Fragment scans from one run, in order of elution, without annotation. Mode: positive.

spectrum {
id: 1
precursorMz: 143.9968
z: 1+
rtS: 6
m/z,Relative intensity
56.9654,1.7
83.9301,2.4
84.9380,1.8
84.9598,100.0
97.0078,9.2
102.0132,1.9
102.9485,5.1
102.9703,17.7
103.9559,1.0
119.9511,1.4
120.0236,33.9
120.9814,6.3
121.9661,11.2
122.0192,35.3
125.9643,2.2
}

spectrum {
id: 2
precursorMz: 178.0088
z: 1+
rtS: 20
m/z,Relative intensity
56.8931,2.3
56.9654,17.2
62.9821,51.4
67.0808,2.4
70.0652,4.6
84.9598,100.0
88.9975,3.0
102.9703,18.9
113.1442,2.8
117.9877,2.9
118.0509,3.4
132.9863,3.1
133.0172,30.8
136.0620,4.0
137.0461,23.3
145.0343,4.6
149.0126,4.9
151.0273,21.5
159.9965,2.9
160.9821,29.5
161.0117,23.8
178.0086,25.5
}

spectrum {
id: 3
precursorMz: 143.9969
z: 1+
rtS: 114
m/z,Relative intensity
60.9870,2.7
62.9296,1.2
71.9523,1.4
78.9974,1.8
84.9598,100.0
97.0075,14.1
102.0130,4.4
102.9485,1.8
102.9702,20.7
120.0236,48.7
120.9814,6.6
121.9662,13.9
122.0192,46.5
}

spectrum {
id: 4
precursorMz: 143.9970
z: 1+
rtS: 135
m/z,Relative intensity
60.9580,1.3
60.9868,1.8
62.9295,5.5
77.0086,1.2
78.9973,5.1
84.9598,100.0
86.0963,2.9
97.0077,19.8
102.0131,4.9
102.9704,15.2
104.0082,1.4
120.0236,56.6
120.9808,7.1
121.0274,1.3
121.9662,28.5
122.0192,52.7
}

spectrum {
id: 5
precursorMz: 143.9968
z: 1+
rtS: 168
m/z,Relative intensity
56.9654,2.3
60.9580,3.1
60.9867,1.6
62.9294,7.8
78.9971,6.0
84.9598,100.0
86.0967,2.6
88.0232,1.5
97.0076,25.6
102.0128,6.8
102.9702,15.2
103.0541,2.4
103.9554,6.5
104.0086,1.7
120.0235,71.7
120.9808,2.3
121.9662,38.9
122.0192,74.4
125.9859,2.0
}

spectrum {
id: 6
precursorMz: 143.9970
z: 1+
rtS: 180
m/z,Relative intensity
56.9652,2.4
60.9581,2.5
60.9867,2.0
62.9295,7.4
69.9103,1.2
78.9973,7.3
79.0180,2.7
84.9598,100.0
96.8896,1.8
97.0075,22.9
102.0129,5.9
102.9704,16.6
103.0543,6.4
103.9556,9.1
120.0236,82.2
120.9808,2.4
121.0267,1.9
121.9661,44.8
122.0193,76.6
}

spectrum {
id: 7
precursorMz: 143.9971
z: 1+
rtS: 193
m/z,Relative intensity
56.9652,1.8
60.9581,2.9
60.9868,1.7
62.9294,10.2
70.0128,1.7
77.0706,1.4
78.9972,6.4
79.0179,2.8
84.9598,100.0
88.0234,1.8
97.0077,26.2
102.0130,9.7
102.9702,19.5
103.0542,6.5
103.9554,7.1
117.0697,2.3
120.0236,90.9
120.9649,1.9
120.9808,3.6
121.0275,2.8
121.9661,52.5
122.0192,87.2
}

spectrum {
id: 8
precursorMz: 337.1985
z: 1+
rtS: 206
m/z,Relative intensity
218.0134,6.3
319.1892,27.4
337.1991,100.0
}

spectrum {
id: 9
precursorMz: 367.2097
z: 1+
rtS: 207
m/z,Relative intensity
213.7987,6.5
247.8495,5.7
256.2799,6.5
356.4050,6.4
367.2078,100.0
}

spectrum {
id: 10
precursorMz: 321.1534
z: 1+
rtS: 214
m/z,Relative intensity
179.0422,15.3
218.1641,4.0
249.1211,18.9
251.0757,9.2
321.1531,100.0
}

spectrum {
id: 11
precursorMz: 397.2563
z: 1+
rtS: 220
m/z,Relative intensity
88.9282,5.1
298.6898,5.6
315.2951,5.6
326.3096,5.4
375.0060,6.5
397.2569,100.0
}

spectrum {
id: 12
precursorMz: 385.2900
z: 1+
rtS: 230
m/z,Relative intensity
78.0346,5.3
160.0429,12.3
367.2262,11.3
385.2919,100.0
}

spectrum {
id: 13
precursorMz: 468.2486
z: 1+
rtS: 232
m/z,Relative intensity
97.0628,5.6
271.1420,6.2
285.1589,13.0
343.1651,28.0
344.1729,100.0
345.1747,6.9
468.2492,31.0
}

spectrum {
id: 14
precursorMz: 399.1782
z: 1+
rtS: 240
m/z,Relative intensity
62.9821,4.7
64.9778,24.3
82.9451,6.6
240.1047,5.1
322.9574,5.1
381.2421,6.7
399.1747,100.0
}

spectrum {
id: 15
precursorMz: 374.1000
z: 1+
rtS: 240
m/z,Relative intensity
52.0185,4.6
62.9821,7.0
64.9778,12.4
93.9481,5.5
104.9596,5.3
130.0677,5.5
147.8549,5.6
272.9515,5.7
333.0721,25.4
351.0846,100.0
}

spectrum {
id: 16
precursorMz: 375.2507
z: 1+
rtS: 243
m/z,Relative intensity
160.9518,2.3
167.9948,2.5
225.8021,2.7
375.2521,100.0
}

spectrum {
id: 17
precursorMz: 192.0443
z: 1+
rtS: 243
m/z,Relative intensity
51.0629,2.7
56.9653,17.6
58.0846,2.9
83.9760,3.4
95.0846,3.2
112.9290,3.2
133.0647,7.8
156.0875,3.5
169.0282,47.6
187.0389,100.0
188.0417,4.0
}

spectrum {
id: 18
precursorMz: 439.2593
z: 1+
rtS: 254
m/z,Relative intensity
59.0496,7.8
64.0627,3.5
131.0703,3.7
181.2285,3.3
214.1118,13.9
232.1221,96.1
237.8743,4.1
248.8484,3.9
250.1326,40.1
257.1176,8.4
275.1286,35.4
353.2458,7.5
371.2585,100.0
372.2604,14.0
389.2687,24.0
}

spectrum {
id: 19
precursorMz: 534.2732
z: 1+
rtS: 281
m/z,Relative intensity
53.9375,4.4
126.0056,4.7
429.2278,11.4
447.2425,53.3
465.2512,100.0
466.2536,6.5
511.2549,9.1
}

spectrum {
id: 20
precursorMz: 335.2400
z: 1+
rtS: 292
m/z,Relative intensity
57.9748,5.5
60.0716,5.3
82.8857,6.3
95.0859,11.0
156.9390,6.7
167.1658,5.5
211.1493,9.0
211.1862,6.2
240.8202,6.1
268.0905,7.2
275.1806,7.9
317.2241,9.2
335.2375,100.0
}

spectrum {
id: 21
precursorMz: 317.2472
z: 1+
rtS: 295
m/z,Relative intensity
67.0547,6.0
81.0703,7.7
93.0701,10.0
95.0859,24.3
105.0696,8.8
107.0857,20.6
109.1017,20.3
112.1081,5.2
121.1015,6.6
129.9828,4.9
131.0850,7.3
133.1016,7.3
135.1173,23.9
147.1172,7.2
149.1330,34.0
155.0856,8.5
161.1323,8.0
171.1168,6.8
257.2272,6.2
281.2271,10.1
299.2383,25.5
317.2514,100.0
}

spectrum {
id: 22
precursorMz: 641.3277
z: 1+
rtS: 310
m/z,Relative intensity
173.9310,2.2
212.0661,33.5
224.0659,100.0
224.0880,3.2
225.0691,9.6
315.1670,13.8
337.1495,63.6
338.1519,2.8
349.1501,5.5
374.4572,3.1
394.3036,2.3
637.6015,2.5
}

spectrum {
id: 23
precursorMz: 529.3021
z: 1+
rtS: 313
m/z,Relative intensity
124.0759,3.7
144.9107,2.5
180.1020,67.7
203.0817,4.1
262.1783,2.8
303.1694,20.0
316.1280,2.9
334.1396,21.1
386.2059,2.8
404.2181,100.0
404.2661,3.5
405.2221,12.1
411.1987,3.2
}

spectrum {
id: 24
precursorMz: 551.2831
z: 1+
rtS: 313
m/z,Relative intensity
52.0433,1.6
52.9043,1.5
60.0844,1.6
129.9126,2.2
146.0582,16.5
202.0838,100.0
203.0874,3.4
241.0152,2.0
257.8425,2.6
271.1725,2.1
314.8752,2.4
325.1523,48.6
326.1555,3.0
340.9956,2.4
}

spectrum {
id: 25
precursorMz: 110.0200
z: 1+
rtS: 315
m/z,Relative intensity
55.0549,1.0
67.0546,8.3
69.0450,2.3
72.9373,3.6
77.9989,12.3
81.0700,1.1
87.0041,100.0
88.0043,3.5
90.9477,2.3
96.0093,8.9
}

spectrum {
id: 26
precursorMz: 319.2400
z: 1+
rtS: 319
m/z,Relative intensity
95.0854,7.9
107.0850,7.9
147.1815,7.1
150.0449,6.4
162.1695,7.4
209.1321,10.7
211.8199,7.7
223.1488,17.8
263.1794,14.5
319.2431,100.0
}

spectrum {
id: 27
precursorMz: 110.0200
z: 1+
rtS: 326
m/z,Relative intensity
55.0548,2.2
67.0547,7.4
69.0449,3.0
72.9375,3.2
77.9990,8.6
81.0701,2.9
83.0603,1.3
86.0063,2.7
87.0041,100.0
88.0046,3.1
90.9477,1.3
96.0094,11.1
97.0095,1.1
}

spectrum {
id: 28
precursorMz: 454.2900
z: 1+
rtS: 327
m/z,Relative intensity
60.0571,1.5
74.0516,1.6
87.0208,1.9
117.1427,1.8
119.0864,2.0
413.2664,100.0
414.2699,12.8
}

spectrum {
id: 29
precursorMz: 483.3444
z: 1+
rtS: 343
m/z,Relative intensity
58.0270,8.9
59.8913,7.1
59.9473,7.4
81.8882,8.4
102.9134,8.9
120.9124,9.0
134.8743,10.0
135.0754,10.5
224.2465,11.9
251.0501,11.3
252.7638,10.0
280.8208,10.4
291.7742,10.6
298.1553,15.0
445.7625,10.4
483.3509,100.0
}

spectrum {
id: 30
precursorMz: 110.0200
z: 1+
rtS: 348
m/z,Relative intensity
67.0545,7.2
69.0449,2.0
72.9374,3.4
77.9990,9.1
81.0701,1.1
86.0063,2.1
87.0041,100.0
88.0044,3.5
90.9477,2.0
96.0093,7.7
}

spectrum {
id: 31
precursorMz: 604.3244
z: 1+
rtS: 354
m/z,Relative intensity
214.0474,100.0
234.9224,6.2
413.2663,24.0
584.1476,6.2
604.3287,10.2
}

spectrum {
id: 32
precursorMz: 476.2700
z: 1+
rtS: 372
m/z,Relative intensity
71.0859,1.9
83.9542,2.2
95.0856,2.7
116.8749,2.6
120.9657,15.6
145.9987,3.1
164.0077,2.9
176.9922,3.6
195.0031,9.3
286.3426,2.4
313.2733,44.8
353.2666,3.2
415.2199,19.2
433.2325,100.0
434.2346,9.6
476.2754,22.0
}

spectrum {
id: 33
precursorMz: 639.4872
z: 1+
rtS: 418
m/z,Relative intensity
54.9108,2.2
82.9060,2.2
96.1342,2.4
321.2091,45.0
339.2208,100.0
340.2241,12.3
357.2312,60.0
358.2361,3.8
618.5894,2.9
}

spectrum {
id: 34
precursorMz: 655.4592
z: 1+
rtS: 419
m/z,Relative intensity
91.0828,5.7
115.0497,5.3
156.8881,5.3
335.1666,11.7
337.1819,100.0
338.1840,12.2
355.1930,45.5
413.0302,7.3
421.9699,8.1
}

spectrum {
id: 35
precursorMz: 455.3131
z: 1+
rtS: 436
m/z,Relative intensity
75.0443,4.5
85.9415,4.9
188.8147,5.2
194.9559,5.1
301.0118,5.9
349.8824,6.8
355.2635,22.3
388.9236,5.7
455.3120,100.0
}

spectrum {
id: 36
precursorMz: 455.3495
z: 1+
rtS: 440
m/z,Relative intensity
56.0325,1.8
107.2313,2.5
145.7807,2.6
165.0903,16.8
276.3633,2.3
455.3555,100.0
}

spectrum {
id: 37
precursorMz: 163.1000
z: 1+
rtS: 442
m/z,Relative intensity
63.9891,2.9
69.9514,2.3
72.9375,22.3
90.9478,12.4
98.8738,3.0
100.0243,13.0
105.0333,7.5
107.0853,5.0
111.8678,3.4
113.9636,81.0
118.0347,4.2
121.0765,3.0
123.0791,3.7
131.9742,32.0
140.9723,4.2
146.0707,3.0
163.0978,100.0
}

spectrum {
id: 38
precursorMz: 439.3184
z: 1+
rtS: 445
m/z,Relative intensity
109.1012,7.8
255.2085,5.7
319.1935,52.4
337.2039,49.6
338.2103,5.9
439.3177,100.0
}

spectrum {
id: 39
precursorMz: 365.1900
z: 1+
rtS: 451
m/z,Relative intensity
50.9372,3.6
72.9373,6.5
104.8556,3.8
159.1164,4.5
279.1046,7.6
281.1201,24.4
283.1346,4.5
297.1151,5.4
299.1294,16.7
301.1455,100.0
302.1493,6.8
319.1566,62.5
324.1649,4.7
}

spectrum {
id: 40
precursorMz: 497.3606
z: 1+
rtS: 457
m/z,Relative intensity
97.8841,6.4
155.0110,8.6
161.0647,4.9
269.9152,5.5
301.7216,5.3
347.1649,8.1
425.3840,5.5
479.3483,24.7
497.3586,100.0
}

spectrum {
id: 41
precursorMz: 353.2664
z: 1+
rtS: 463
m/z,Relative intensity
93.0367,6.8
95.0158,10.8
116.1552,7.2
117.0726,10.2
189.2174,9.4
271.1169,8.6
353.2665,100.0
}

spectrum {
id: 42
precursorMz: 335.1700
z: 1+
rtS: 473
m/z,Relative intensity
55.9349,2.3
72.9378,3.4
255.0665,3.6
331.1367,11.6
333.1509,26.9
335.1674,100.0
}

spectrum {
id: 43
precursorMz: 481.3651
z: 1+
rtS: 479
m/z,Relative intensity
191.1042,8.6
329.2451,6.3
375.7750,4.5
383.3312,16.8
437.0536,4.5
481.3660,100.0
}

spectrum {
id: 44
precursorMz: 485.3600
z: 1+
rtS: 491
m/z,Relative intensity
138.1660,5.3
177.9795,5.5
184.9737,5.8
485.3594,100.0
}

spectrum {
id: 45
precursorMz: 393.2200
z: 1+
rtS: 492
m/z,Relative intensity
72.9373,2.9
116.9634,2.0
194.8935,1.6
274.0074,1.7
307.1353,13.4
309.1512,26.9
309.6733,2.1
311.1664,15.8
325.1454,2.5
327.1616,11.4
328.1718,1.8
329.1769,100.0
330.1813,10.0
347.1882,28.9
348.1921,4.3
}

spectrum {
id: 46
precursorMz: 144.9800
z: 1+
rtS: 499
m/z,Relative intensity
62.9295,17.1
103.9555,12.1
121.9661,100.0
144.9825,3.5
}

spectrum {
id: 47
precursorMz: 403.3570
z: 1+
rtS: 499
m/z,Relative intensity
57.0703,2.7
71.0859,1.9
123.0439,100.0
137.0594,2.5
238.2186,2.1
321.2087,3.6
339.2210,13.2
343.2715,2.5
363.0890,2.2
403.3563,13.3
}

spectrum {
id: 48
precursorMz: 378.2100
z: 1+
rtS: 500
m/z,Relative intensity
55.9349,1.7
70.9582,1.3
72.9373,5.7
88.1114,1.3
90.9477,2.9
144.9586,2.5
151.0205,1.7
165.0353,1.4
201.0192,1.4
255.0682,2.6
331.1350,2.3
333.1523,12.3
335.1665,43.8
336.1723,6.1
337.1822,100.0
338.1861,13.1
353.1766,6.1
355.1930,62.9
356.1953,7.5
378.2069,2.7
}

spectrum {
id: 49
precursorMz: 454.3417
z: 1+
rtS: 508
m/z,Relative intensity
66.0513,3.8
78.9689,3.3
153.1611,3.6
172.0494,14.6
192.0424,3.5
238.8162,3.8
305.2793,5.7
454.3416,100.0
}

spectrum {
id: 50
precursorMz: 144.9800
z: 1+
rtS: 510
m/z,Relative intensity
62.9294,18.3
103.9555,13.6
120.9646,1.7
121.9660,100.0
144.9819,4.9
}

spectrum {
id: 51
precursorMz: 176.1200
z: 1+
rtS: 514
m/z,Relative intensity
81.0699,4.2
119.0858,5.6
134.0716,5.6
135.0441,5.4
135.0913,4.7
136.0873,6.9
136.0996,4.9
137.0184,5.3
153.9365,9.3
158.0717,5.9
176.1181,100.0
}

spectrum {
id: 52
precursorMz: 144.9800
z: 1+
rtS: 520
m/z,Relative intensity
62.9295,17.6
103.9555,13.1
120.9649,1.4
121.9661,100.0
144.9823,3.7
}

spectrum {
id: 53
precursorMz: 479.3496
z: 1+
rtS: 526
m/z,Relative intensity
58.0857,3.4
103.1205,3.8
166.0979,4.3
215.0155,4.6
437.3388,100.0
438.3399,58.9
479.3496,46.2
}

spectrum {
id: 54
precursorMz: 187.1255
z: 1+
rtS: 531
m/z,Relative intensity
61.9010,3.4
83.0855,15.1
88.0218,42.9
122.9645,37.7
145.9807,7.1
146.0721,3.6
187.1229,100.0
}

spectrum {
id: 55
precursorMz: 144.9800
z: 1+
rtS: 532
m/z,Relative intensity
62.9294,20.7
103.9556,12.0
120.9648,2.1
121.9661,100.0
144.9819,4.6
}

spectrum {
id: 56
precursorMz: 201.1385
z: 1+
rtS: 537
m/z,Relative intensity
119.9575,3.0
201.1386,100.0
}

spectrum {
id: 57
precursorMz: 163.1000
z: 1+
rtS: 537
m/z,Relative intensity
71.9297,1.7
72.9373,22.7
90.9475,5.6
107.0854,1.9
107.9504,1.4
108.9585,1.2
112.9670,2.0
113.9636,69.6
121.0759,2.4
122.0710,9.4
122.0960,2.9
123.0790,5.2
123.0913,2.3
131.9741,25.1
135.0913,1.4
136.0863,1.9
140.0812,1.7
146.0719,1.2
147.0544,1.5
147.0915,1.7
163.0976,100.0
}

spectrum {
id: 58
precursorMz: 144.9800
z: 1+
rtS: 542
m/z,Relative intensity
62.9295,19.2
103.9555,13.5
120.9649,2.0
121.9661,100.0
144.9819,4.5
}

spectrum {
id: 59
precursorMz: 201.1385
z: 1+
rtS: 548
m/z,Relative intensity
82.8769,1.6
201.1386,100.0
}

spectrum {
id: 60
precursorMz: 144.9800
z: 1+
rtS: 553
m/z,Relative intensity
62.9294,20.2
103.9556,14.4
120.9648,2.4
121.9661,100.0
144.9820,5.5
}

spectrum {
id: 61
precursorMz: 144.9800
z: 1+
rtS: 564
m/z,Relative intensity
62.9294,17.7
103.9555,13.0
121.9661,100.0
144.9819,4.5
}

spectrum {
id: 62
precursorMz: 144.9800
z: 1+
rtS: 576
m/z,Relative intensity
62.9294,19.3
103.9554,14.0
120.9645,2.9
121.9661,100.0
144.9820,5.5
}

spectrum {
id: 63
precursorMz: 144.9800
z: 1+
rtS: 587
m/z,Relative intensity
62.9294,18.0
103.9554,12.0
120.9648,3.0
121.9661,100.0
122.9699,1.1
144.9819,3.9
}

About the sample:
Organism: Rattus norvegicus
Acquired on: Q Exactive
Preparation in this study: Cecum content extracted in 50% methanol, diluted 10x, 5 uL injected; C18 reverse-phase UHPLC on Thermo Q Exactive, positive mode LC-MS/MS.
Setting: site NY
Material: cecum
Method: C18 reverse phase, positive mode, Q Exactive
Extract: 50% MeOH
Project: CMI - SEED - Cecum Metabolomics
